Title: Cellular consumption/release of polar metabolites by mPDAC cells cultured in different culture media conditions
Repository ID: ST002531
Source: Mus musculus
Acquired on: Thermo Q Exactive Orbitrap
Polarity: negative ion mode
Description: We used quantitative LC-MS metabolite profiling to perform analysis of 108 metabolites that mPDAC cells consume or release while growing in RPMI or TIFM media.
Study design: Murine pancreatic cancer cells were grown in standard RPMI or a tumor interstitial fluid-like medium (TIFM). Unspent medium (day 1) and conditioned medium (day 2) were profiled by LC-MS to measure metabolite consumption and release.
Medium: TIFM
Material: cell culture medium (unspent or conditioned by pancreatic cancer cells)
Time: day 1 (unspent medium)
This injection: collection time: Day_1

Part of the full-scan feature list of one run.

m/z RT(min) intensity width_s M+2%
133.802 1.97 6.9e4 19 -
160.554 1.97 6.9e4 8 -
81.197 1.97 6.8e4 8 -
340.672 1.97 6.8e4 9 -
88.799 1.97 6.6e4 17 -
155.718 1.97 6.6e4 22 -
72.690 1.97 6.6e4 12 -
309.177 1.99 2.1e5 15 -
865.167 1.99 1.9e5 10 -
697.578 1.99 1.6e5 15 -
359.157 1.99 1.5e5 16 -
553.750 1.99 1.5e5 6 -
323.172 1.99 1.5e5 10 -
640.407 1.99 1.4e5 13 -
188.429 1.99 1.2e5 8 -
586.765 1.99 1.1e5 10 -
165.602 1.99 1.1e5 14 -
436.952 1.99 1.1e5 16 -
360.118 1.99 1.1e5 19 -
119.313 1.99 1.1e5 15 -
79.106 1.99 1.0e5 12 -
245.159 1.99 1.0e5 21 -
271.336 1.99 1.0e5 6 -
113.812 1.99 1.0e5 19 -
197.527 1.99 1.0e5 17 -
301.905 1.99 9.9e4 12 -
85.221 1.99 9.9e4 16 -
254.238 1.99 9.8e4 13 -
98.838 1.99 9.7e4 12 -
149.317 1.99 9.1e4 16 -
224.242 1.99 9.0e4 8 -
71.762 1.99 8.8e4 10 -
96.133 1.99 8.6e4 12 -
74.173 1.99 8.4e4 9 -
205.647 1.99 8.3e4 8 -
395.752 1.99 8.2e4 16 -
125.903 1.99 8.1e4 14 -
237.872 1.99 7.9e4 20 -
103.898 1.99 7.6e4 13 -
80.141 1.99 7.6e4 20 -
75.478 1.99 7.3e4 19 -
81.552 1.99 7.2e4 15 -
179.925 1.99 7.1e4 12 -
87.592 1.99 6.4e4 21 -
138.430 1.99 6.3e4 10 -
74.235 1.99 6.2e4 15 -
303.235 2.01 2.3e5 15 -
686.555 2.01 2.2e5 13 -
321.177 2.01 2.2e5 9 -
279.235 2.01 1.9e5 14 -
401.311 2.01 1.8e5 15 -
686.428 2.01 1.6e5 14 -
159.539 2.01 1.4e5 19 -
585.515 2.01 1.3e5 14 -
349.279 2.01 1.3e5 13 -
321.213 2.01 1.3e5 16 -
384.525 2.01 1.2e5 17 -
296.293 2.01 1.1e5 13 -
669.546 2.01 1.1e5 13 -
708.598 2.01 1.1e5 14 -
138.045 2.01 1.0e5 9 -
216.295 2.01 1.0e5 22 -
506.351 2.01 8.8e4 19 -
221.007 2.01 8.6e4 15 -
89.206 2.01 8.5e4 17 -
173.091 2.01 7.8e4 23 -
119.947 2.01 7.7e4 20 -
90.031 2.01 7.3e4 10 -
82.274 2.01 6.5e4 12 -
253.220 2.03 1.7e5 19 -
350.359 2.03 1.3e5 9 -
279.166 2.03 1.3e5 10 -
159.421 2.03 1.2e5 12 -
294.400 2.03 1.2e5 20 -
256.744 2.03 1.1e5 21 -
613.547 2.03 1.0e5 12 -
162.539 2.03 1.0e5 20 -
188.419 2.03 1.0e5 6 -
108.137 2.03 8.0e4 22 -
75.796 2.03 7.8e4 8 -
117.436 2.03 7.6e4 13 -
113.226 2.03 7.3e4 17 -
94.773 2.03 7.0e4 14 -
74.531 2.03 6.9e4 20 -
74.217 2.03 6.7e4 17 -
271.289 2.05 2.0e5 17 -
199.172 2.05 1.9e5 17 -
637.896 2.05 1.9e5 7 -
684.554 2.05 1.5e5 14 -
641.452 2.05 1.5e5 13 -
255.213 2.05 1.5e5 20 -
327.236 2.05 1.3e5 17 -
125.904 2.05 7.0e4 9 -
74.242 2.05 6.7e4 13 -
90.447 2.05 4.8e4 10 -
366.253 2.06 1.9e5 22 -
168.991 2.06 1.4e5 8 -
385.182 2.06 1.1e5 13 -
85.030 2.06 6.3e4 61 -
389.240 2.06 5.9e4 15 -
255.273 2.08 1.4e5 20 -
413.201 2.08 1.3e5 17 -
269.273 2.08 8.7e4 8 -
271.230 2.08 7.2e4 10 -
221.009 2.08 5.3e4 12 -
212.981 2.10 1.9e5 7 -
248.584 2.10 1.8e5 14 -
257.178 2.10 1.6e5 14 -
229.056 2.10 1.4e5 9 -
124.008 2.10 1.0e5 12 -
890.743 2.10 8.3e4 8 -
782.682 2.10 7.1e4 9 -
604.403 2.10 5.7e4 14 -
497.172 2.10 4.6e4 7 -
401.204 2.10 4.3e4 9 -
98.797 2.10 4.1e4 9 -
423.932 2.12 1.8e5 20 -
451.258 2.12 1.4e5 23 -
499.359 2.12 1.3e5 19 -
241.074 2.12 1.3e5 12 -
604.330 2.12 1.3e5 22 -
269.141 2.12 1.2e5 11 -
255.257 2.12 1.0e5 9 -
255.090 2.12 6.9e4 9 -
224.228 2.12 6.8e4 7 -
194.990 2.12 6.7e4 11 -
154.089 2.12 6.4e4 28 -
351.187 2.12 5.3e4 7 -
518.346 2.12 4.9e4 15 -
88.769 2.12 4.7e4 7 -
160.543 2.12 3.4e4 7 -
159.482 2.14 1.0e5 5 -
334.960 2.14 9.6e4 7 -
874.660 2.14 7.4e4 8 -
544.352 2.14 7.4e4 12 -
606.418 2.14 7.1e4 11 -
334.905 2.14 5.7e4 11 -
238.110 2.14 5.6e4 6 -
98.843 2.14 3.8e4 5 -
74.221 2.14 3.3e4 14 -
582.346 2.16 1.2e5 22 -
437.244 2.16 1.1e5 6 -
523.370 2.16 7.2e4 9 -
181.056 2.16 5.9e4 7 -
708.597 2.16 5.3e4 11 -
245.161 2.16 4.5e4 8 -
117.436 2.16 3.4e4 5 -
392.269 2.18 1.6e5 24 -
134.896 2.18 6.1e4 11 -
90.031 2.18 2.7e4 6 -
556.331 2.20 2.0e5 19 -
171.141 2.20 1.8e5 14 -
249.034 2.20 1.1e5 14 -
539.256 2.20 8.3e4 17 -
188.094 2.20 6.1e4 14 -
201.024 2.20 4.8e4 9 -
220.064 2.22 1.4e5 9 -
165.042 2.22 9.8e4 12 -
123.990 2.22 5.3e4 34 -
118.994 2.22 4.1e4 7 -
166.995 2.22 3.5e4 16 -
855.671 2.22 3.1e4 12 -
217.054 2.24 1.3e5 9 -
169.100 2.24 1.1e5 61 -
219.068 2.24 4.2e4 6 -
230.999 2.26 2.1e5 11 -
244.967 2.26 4.1e4 118 -
115.004 2.26 3.2e4 12 -
411.494 2.26 3.0e4 5 -
350.359 2.28 3.9e4 9 -
401.312 2.28 3.9e4 9 -
128.998 2.28 2.9e4 13 -
511.225 2.30 8.7e4 27 -
91.031 2.30 4.5e4 7 -
403.023 2.32 5.1e4 9 -
201.115 2.32 3.4e4 47 -
583.349 2.32 3.0e4 8 -
221.084 2.32 2.8e4 7 -
710.613 2.32 2.8e4 14 -
469.731 2.32 2.2e4 6 -
148.954 2.34 2.1e5 11 -
305.091 2.34 3.2e4 6 -
423.936 2.34 2.9e4 9 -
282.101 2.34 2.7e4 11 -
224.246 2.34 2.3e4 6 -
164.037 2.34 2.2e4 5 -
177.094 2.34 2.1e4 8 -
585.366 2.34 2.1e4 9 -
167.050 2.34 2.0e4 13 -
475.271 2.36 3.3e4 11 -
159.422 2.36 2.6e4 5 -
141.093 2.36 2.1e4 12 -
242.178 2.38 6.2e4 11 -
211.099 2.38 3.7e4 17 -
427.266 2.38 2.3e4 10 -
448.311 2.40 8.9e4 14 -
565.255 2.40 3.4e4 14 -
159.086 2.42 1.4e5 11 -
156.068 2.42 2.7e4 19 -
164.979 2.46 5.6e4 11 -
171.104 2.46 3.6e4 13 -
129.093 2.48 1.1e5 10 -
285.129 2.48 5.5e4 8 -
190.147 2.48 4.0e4 7 -
335.101 2.48 3.5e4 6 -
334.959 2.48 2.3e4 10 -
192.947 2.50 4.7e4 6 -
146.047 2.50 3.6e4 40 -
231.126 2.50 3.6e4 11 -
215.094 2.50 3.3e4 8 -
142.052 2.50 2.9e4 16 -
145.088 2.50 2.7e4 7 -
372.160 2.50 2.4e4 5 -
85.005 2.50 2.3e4 31 -
117.057 2.50 2.2e4 28 -
115.077 2.52 1.3e5 7 -
165.057 2.52 5.3e4 5 -
263.079 2.52 5.3e4 7 -
149.062 2.52 4.7e4 7 -
172.072 2.52 3.6e4 10 -
184.063 2.52 3.5e4 39 -
144.963 2.52 3.4e4 6 -
103.041 2.52 3.3e4 8 -
637.919 2.52 2.9e4 14 -
146.960 2.52 2.5e4 4 -
275.071 2.52 2.3e4 7 -
135.077 2.52 2.1e4 11 -
411.093 2.54 4.2e4 34 -
199.099 2.54 2.7e4 14 -
143.072 2.54 2.4e4 18 -
226.020 2.56 2.9e4 11 -
140.920 2.56 2.7e4 48 -
227.131 2.58 3.1e4 24 -
423.940 2.58 2.5e4 10 -
233.069 2.60 1.7e5 13 -
145.050 2.60 4.6e4 10 -
239.999 2.60 2.9e4 13 -
112.987 2.60 2.7e4 18 -
171.068 2.60 2.5e4 40 -
116.026 2.60 2.3e4 20 -
208.936 2.62 1.4e5 33 -
161.047 2.62 1.1e5 17 -
96.010 2.62 9.9e4 111 -
210.933 2.62 5.0e4 31 -
115.005 2.62 3.8e4 29 -
94.978 2.62 3.8e4 14 -
170.084 2.62 2.4e4 28 -
159.031 2.62 2.1e4 21 -
174.964 2.62 2.1e4 30 -
209.936 2.64 2.0e4 12 -
213.966 2.66 6.5e4 14 -
90.028 2.66 3.8e4 13 -
118.928 2.66 3.7e4 33 -
137.988 2.66 2.7e4 24 -
140.073 2.66 2.6e4 40 -
159.068 2.66 2.1e4 14 -
235.956 2.68 1.3e5 34 -
117.930 2.68 1.1e5 70 -
191.021 2.68 1.1e5 30 -
173.959 2.68 1.1e5 39 -
174.956 2.68 7.4e4 41 -
154.949 2.68 7.4e4 41 -
162.962 2.68 4.1e4 21 -
485.013 2.68 2.6e4 11 -
194.942 2.68 2.3e4 45 -
234.072 2.68 2.2e4 10 -
329.057 2.68 2.1e4 12 -
232.927 2.70 1.1e5 37 -
135.046 2.70 4.7e4 12 -
203.004 2.70 2.9e4 12 -
423.965 2.70 2.7e4 6 -
146.989 2.70 2.3e4 13 -
130.052 2.70 2.2e4 57 -
116.908 2.72 3.1e4 18 -
139.977 2.72 2.8e4 25 -
242.009 2.72 2.3e4 17 -
118.905 2.74 2.6e4 17 -
94.985 2.76 3.0e4 10 -
187.063 2.76 2.1e4 16 -
196.905 2.78 1.0e5 41 -
179.013 2.78 6.7e4 12 -
114.935 2.78 4.5e4 54 -
164.048 2.78 4.1e4 13 -
197.960 2.78 3.7e4 31 -
137.026 2.78 2.2e4 46 -
171.014 2.80 2.1e4 17 -
94.978 2.82 3.7e4 27 -
159.480 2.82 3.1e4 12 -
134.974 2.82 2.8e4 37 -
313.933 2.82 2.7e4 28 -
91.023 2.84 5.0e4 16 -
414.879 2.84 3.2e4 24 -
233.926 2.84 2.3e4 30 -
94.985 2.86 2.4e4 6 -
376.894 2.88 2.0e4 19 -
139.065 2.90 5.8e4 17 -
196.912 2.90 3.8e4 46 -
350.864 2.92 6.8e4 42 17
307.122 2.92 2.1e4 17 -
176.896 2.92 2.0e4 42 -
138.021 2.94 2.0e4 53 -
252.886 2.96 7.2e4 41 -
133.015 2.96 3.0e4 17 -
254.884 2.98 7.1e4 31 -
274.883 2.98 5.1e4 45 -
178.052 2.98 4.3e4 13 -
270.891 2.98 3.2e4 35 -
485.137 2.98 2.6e4 48 -
310.905 3.00 3.7e4 27 -
76.971 3.02 1.1e5 12 -
104.004 3.06 2.8e4 7 -
113.025 3.06 2.1e4 17 -
194.057 3.08 2.1e4 16 -
77.015 3.10 6.3e4 35 -
94.985 3.10 3.1e4 5 -
335.905 3.10 3.1e4 24 -
865.182 3.12 2.1e4 17 -
553.705 3.12 2.0e4 8 -
423.920 3.14 2.2e4 13 -
523.378 3.14 2.1e4 16 -
94.984 3.16 2.5e4 13 -
116.026 3.16 2.1e4 25 -
277.934 3.16 2.0e4 28 -
197.105 3.18 1.2e5 12 -
163.989 3.18 2.3e4 46 -
334.956 3.20 2.0e4 7 -
423.927 3.22 3.2e4 11 -
137.992 3.22 2.7e4 16 -
77.014 3.26 1.2e5 31 -
188.988 3.26 5.6e4 17 -
91.031 3.26 4.2e4 28 -
637.915 3.26 3.0e4 28 -
93.010 3.26 2.9e4 8 -
75.013 3.26 2.7e4 25 -
98.950 3.26 2.2e4 17 -
865.166 3.26 2.0e4 7 -
75.007 3.28 1.3e5 13 -
152.004 3.30 5.7e4 12 -
75.003 3.30 5.4e4 12 -
242.963 3.30 3.1e4 56 -
341.182 3.30 2.0e4 27 -
86.000 3.32 4.2e4 59 -
380.909 3.32 3.3e4 38 -
136.045 3.32 2.0e4 39 -
76.971 3.34 1.1e5 23 -
133.925 3.34 3.1e4 35 -
302.931 3.34 2.0e4 12 -
124.008 3.40 1.2e5 20 -
127.012 3.40 3.9e4 15 -
115.922 3.40 2.9e4 35 -
132.924 3.42 2.3e5 40 -
423.941 3.42 3.8e4 16 -
336.330 3.42 3.4e4 20 -
165.042 3.42 2.1e4 24 -
177.094 3.42 2.0e4 48 -
108.997 3.44 2.2e5 21 -
154.089 3.44 1.1e5 12 -
164.985 3.44 4.6e4 36 -
281.251 3.44 3.6e4 18 -
115.077 3.47 1.1e5 7 -
143.109 3.47 1.0e5 20 -
121.030 3.47 5.2e4 28 -
149.996 3.47 3.8e4 133 -
392.292 3.47 2.5e4 31 -
260.131 3.47 2.2e4 31 -
171.104 3.47 2.1e4 23 -
131.072 3.49 4.2e4 7 -
285.128 3.49 3.3e4 6 -
164.118 3.49 2.6e4 18 -
149.062 3.49 2.2e4 10 -
135.046 3.51 1.8e5 5 -
407.035 3.51 1.3e5 8 -
164.048 3.51 1.1e5 6 -
130.932 3.51 3.6e4 10 -
423.922 3.51 3.3e4 8 -
372.160 3.51 3.1e4 10 -
189.079 3.51 2.7e4 7 -
157.088 3.51 2.5e4 10 -
307.122 3.52 1.4e5 7 -
161.047 3.52 1.1e5 7 -
475.161 3.52 6.7e4 6 -
101.062 3.52 5.4e4 7 -
192.068 3.52 5.1e4 6 -
133.088 3.52 4.3e4 6 -
158.084 3.52 4.1e4 7 -
123.057 3.52 3.2e4 8 -
129.078 3.52 3.2e4 5 -
637.935 3.52 3.1e4 19 -
157.052 3.52 2.8e4 8 -
143.073 3.52 2.6e4 12 -
215.116 3.52 2.5e4 6 -
479.218 3.52 2.0e4 5 -
162.904 3.54 7.1e4 7 -
75.003 3.54 6.1e4 6 -
164.901 3.54 3.8e4 7 -
75.016 3.54 3.7e4 12 -
171.068 3.54 3.6e4 11 -
285.075 3.54 3.5e4 8 -
178.967 3.54 3.0e4 11 -
122.039 3.54 2.7e4 5 -
